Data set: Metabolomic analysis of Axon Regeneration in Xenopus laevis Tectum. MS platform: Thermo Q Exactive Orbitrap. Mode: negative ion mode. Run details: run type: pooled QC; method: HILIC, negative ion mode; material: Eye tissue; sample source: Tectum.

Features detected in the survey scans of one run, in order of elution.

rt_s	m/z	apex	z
252	176.836	1.7e5	-
252	197.802	1.1e5	-
252	170.833	9.2e4	-
252	260.816	8.9e4	-
252	160.839	8.1e4	-
252	131.990	8.0e4	-
252	175.839	7.5e4	-
252	173.842	6.2e4	-
252	172.109	5.7e4	-
252	135.912	5.5e4	-
252	157.863	4.8e4	-
253	172.842	2.7e5	-
253	186.071	1.0e5	-
253	164.927	7.6e4	-
254	93.007	5.9e5	-
254	176.042	5.0e5	-
254	106.040	2.6e5	-
255	159.844	1.1e6	-
255	140.912	1.2e5	-
255	178.039	8.5e4	-
256	184.074	5.7e5	-
256	132.899	5.5e5	-
256	135.030	3.1e5	-
256	209.833	1.4e5	-
257	160.841	6.8e5	-
258	568.269	5.4e5	-
258	172.084	4.1e5	-
258	195.807	1.8e5	-
258	222.030	7.9e4	-
258	224.027	5.0e4	-
259	195.806	2.6e5	-
259	195.815	1.6e5	-
259	156.056	1.2e5	-
259	219.845	8.8e4	-
260	174.045	7.7e5	1
261	205.839	4.3e5	-
261	207.836	4.2e5	-
261	164.835	4.0e5	-
261	186.071	2.5e5	-
261	199.800	1.6e5	-
